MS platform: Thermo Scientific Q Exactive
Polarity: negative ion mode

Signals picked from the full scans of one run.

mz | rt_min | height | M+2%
189.041 | 9.11 | 7.8e4 | -
229.012 | 9.11 | 3.6e4 | -
177.040 | 9.12 | 7.1e4 | -
354.061 | 9.12 | 3.6e4 | -
191.056 | 9.13 | 8.9e4 | -
115.921 | 9.13 | 8.9e4 | -
123.027 | 9.13 | 6.3e4 | -
156.945 | 9.13 | 5.1e4 | -
142.925 | 9.13 | 4.2e4 | -
195.906 | 9.14 | 9.6e4 | -
174.934 | 9.14 | 4.4e4 | -
205.035 | 9.15 | 1.1e5 | -
140.963 | 9.16 | 2.1e5 | -
83.001 | 9.16 | 4.4e4 | -
192.911 | 9.16 | 3.7e4 | -
161.914 | 9.17 | 6.1e4 | -
161.936 | 9.17 | 5.8e4 | -
95.980 | 9.17 | 3.9e4 | -
175.025 | 9.19 | 1.4e5 | -
448.004 | 9.19 | 1.2e5 | -
171.911 | 9.19 | 6.2e4 | -
169.985 | 9.19 | 5.2e4 | -
179.038 | 9.20 | 2.1e5 | -
122.033 | 9.20 | 1.7e5 | -
259.022 | 9.20 | 1.6e5 | -
235.046 | 9.20 | 4.5e4 | -
188.957 | 9.20 | 3.9e4 | -
168.043 | 9.20 | 3.7e4 | -
141.071 | 9.22 | 2.0e5 | -
76.970 | 9.23 | 4.6e4 | -
601.009 | 9.27 | 7.0e4 | -
83.049 | 9.27 | 4.2e4 | -
83.001 | 9.27 | 3.5e4 | -
289.010 | 9.28 | 2.3e5 | -
505.979 | 9.29 | 1.8e5 | -
164.021 | 9.29 | 4.7e4 | -
190.936 | 9.30 | 7.4e4 | -
252.988 | 9.30 | 4.4e4 | -
141.071 | 9.31 | 2.0e5 | -
260.976 | 9.32 | 7.4e4 | -
322.045 | 9.32 | 4.8e4 | -
282.958 | 9.32 | 3.6e4 | -
173.009 | 9.33 | 1.4e5 | -
293.997 | 9.33 | 1.1e5 | -
163.025 | 9.33 | 3.5e4 | -
217.016 | 9.34 | 1.3e5 | -
337.041 | 9.34 | 1.2e5 | -
338.066 | 9.34 | 1.1e5 | -
336.044 | 9.34 | 3.9e4 | -
198.017 | 9.34 | 3.5e4 | -
434.864 | 9.35 | 5.3e4 | -
161.009 | 9.35 | 4.1e4 | -
266.900 | 9.36 | 2.0e5 | -
152.986 | 9.36 | 7.5e4 | -
352.968 | 9.36 | 3.4e4 | -
187.996 | 9.37 | 1.6e5 | -
284.911 | 9.37 | 1.5e5 | -
264.942 | 9.37 | 1.5e5 | -
174.988 | 9.37 | 9.3e4 | -
158.916 | 9.37 | 3.9e4 | -
377.012 | 9.37 | 3.3e4 | -
209.030 | 9.37 | 3.3e4 | -
176.926 | 9.38 | 3.5e5 | -
410.563 | 9.38 | 1.2e5 | -
282.953 | 9.38 | 1.1e5 | -
156.999 | 9.38 | 7.7e4 | -
186.965 | 9.38 | 7.5e4 | -
523.999 | 9.38 | 7.5e4 | -
295.986 | 9.38 | 6.8e4 | -
194.928 | 9.38 | 5.1e4 | -
296.982 | 9.39 | 2.9e5 | -
87.009 | 9.39 | 2.6e5 | -
219.012 | 9.39 | 7.7e4 | -
116.983 | 9.39 | 7.5e4 | -
264.952 | 9.39 | 7.5e4 | -
210.992 | 9.39 | 5.9e4 | -
212.978 | 9.39 | 3.9e4 | -
282.962 | 9.40 | 2.5e5 | -
132.868 | 9.40 | 1.1e5 | -
380.939 | 9.40 | 5.3e4 | -
196.983 | 9.40 | 3.3e4 | -
289.033 | 9.41 | 7.2e4 | -
362.051 | 9.41 | 6.1e4 | -
290.948 | 9.41 | 4.6e4 | -
294.872 | 9.41 | 3.7e4 | -
291.040 | 9.41 | 3.2e4 | -
185.155 | 9.42 | 3.6e4 | -
97.959 | 9.43 | 4.2e4 | -
225.004 | 9.43 | 3.5e4 | -
610.800 | 9.44 | 8.8e4 | -
300.909 | 9.44 | 4.0e4 | -
97.974 | 9.45 | 1.9e5 | -
510.859 | 9.45 | 1.7e5 | -
294.928 | 9.45 | 1.3e5 | -
265.042 | 9.45 | 5.8e4 | -
220.943 | 9.45 | 5.7e4 | -
278.950 | 9.45 | 5.4e4 | -
500.972 | 9.45 | 5.3e4 | -
175.946 | 9.45 | 4.8e4 | -
288.997 | 9.45 | 3.2e4 | -
159.965 | 9.46 | 3.5e5 | -
586.854 | 9.46 | 1.4e5 | -
198.983 | 9.46 | 6.2e4 | -
105.955 | 9.46 | 3.6e4 | -
201.936 | 9.46 | 3.3e4 | -
98.956 | 9.47 | 1.8e5 | -
512.822 | 9.47 | 1.4e5 | -
138.980 | 9.47 | 6.4e4 | -
293.084 | 9.47 | 4.2e4 | -
236.948 | 9.47 | 3.8e4 | -
742.883 | 9.48 | 4.4e4 | -
122.966 | 9.48 | 3.5e4 | -
140.977 | 9.49 | 2.2e5 | -
398.886 | 9.49 | 1.4e5 | -
425.081 | 9.49 | 1.0e5 | -
414.846 | 9.49 | 9.5e4 | -
236.903 | 9.49 | 8.2e4 | -
608.836 | 9.49 | 8.0e4 | -
684.830 | 9.49 | 5.3e4 | -
706.813 | 9.49 | 5.0e4 | -
132.946 | 9.49 | 4.8e4 | -
180.034 | 9.49 | 3.6e4 | -
488.877 | 9.50 | 3.3e5 | -
194.859 | 9.50 | 2.0e5 | -
334.880 | 9.50 | 1.5e5 | -
176.860 | 9.50 | 1.1e5 | -
202.932 | 9.50 | 9.1e4 | -
232.902 | 9.50 | 6.0e4 | -
644.907 | 9.50 | 5.6e4 | -
330.879 | 9.50 | 4.7e4 | -
397.890 | 9.50 | 3.9e4 | -
392.904 | 9.50 | 3.5e4 | -
423.161 | 9.50 | 3.3e4 | -
95.976 | 9.50 | 3.1e4 | -
87.009 | 9.50 | 2.0e5 | -
496.863 | 9.50 | 1.1e5 | -
139.980 | 9.50 | 5.6e4 | -
312.172 | 9.50 | 3.5e4 | -
195.035 | 9.51 | 1.4e5 | -
177.012 | 9.51 | 8.0e4 | -
194.859 | 9.52 | 1.7e5 | -
156.998 | 9.52 | 7.8e4 | -
148.906 | 9.52 | 6.8e4 | -
174.988 | 9.52 | 6.6e4 | -
289.115 | 9.52 | 5.8e4 | -
196.933 | 9.52 | 3.7e4 | -
115.004 | 9.53 | 7.8e4 | -
141.070 | 9.54 | 1.3e5 | -
546.930 | 9.54 | 3.7e4 | -
136.863 | 9.54 | 3.1e4 | -
360.876 | 9.54 | 3.1e4 | -
78.937 | 9.56 | 3.7e5 | -
176.861 | 9.56 | 5.9e4 | -
432.856 | 9.56 | 3.6e4 | -
311.169 | 9.57 | 1.7e5 | -
292.915 | 9.57 | 7.7e4 | -
409.146 | 9.57 | 4.4e4 | -
134.018 | 9.57 | 3.2e4 | -
194.860 | 9.58 | 1.0e5 | -
326.188 | 9.59 | 4.2e4 | -
140.964 | 9.60 | 1.4e5 | -
211.001 | 9.60 | 5.3e4 | -
458.853 | 9.60 | 4.9e4 | -
280.910 | 9.60 | 4.1e4 | -
390.294 | 9.60 | 3.5e4 | -
171.139 | 9.61 | 1.1e5 | -
297.153 | 9.61 | 8.4e4 | -
532.841 | 9.61 | 4.7e4 | -
630.818 | 9.61 | 3.4e4 | -
80.963 | 9.62 | 2.3e5 | -
194.928 | 9.62 | 5.5e4 | -
604.070 | 9.62 | 3.5e4 | -
105.955 | 9.64 | 4.4e4 | -
198.893 | 9.65 | 9.5e4 | -
179.884 | 9.65 | 4.6e4 | -
194.900 | 9.66 | 1.8e5 | -
140.963 | 9.66 | 1.6e5 | -
300.001 | 9.66 | 3.4e4 | -
601.009 | 9.67 | 4.7e4 | -
323.028 | 9.67 | 4.4e4 | -
403.998 | 9.67 | 4.0e4 | -
78.981 | 9.68 | 2.4e5 | -
265.042 | 9.68 | 1.4e5 | -
113.025 | 9.68 | 1.3e5 | -
175.025 | 9.68 | 1.0e5 | -
156.999 | 9.68 | 7.0e4 | -
136.892 | 9.68 | 4.4e4 | -
196.886 | 9.68 | 4.2e4 | -
289.512 | 9.69 | 1.1e5 | -
296.820 | 9.69 | 5.1e4 | -
198.899 | 9.69 | 5.1e4 | -
177.011 | 9.69 | 3.5e4 | -
259.022 | 9.70 | 3.2e5 | 5
96.999 | 9.70 | 1.8e5 | -
115.921 | 9.70 | 3.5e4 | -
160.935 | 9.71 | 1.8e5 | -
262.032 | 9.71 | 8.2e4 | -
114.934 | 9.71 | 5.1e4 | -
165.041 | 9.71 | 3.6e4 | -
134.895 | 9.72 | 1.4e5 | -
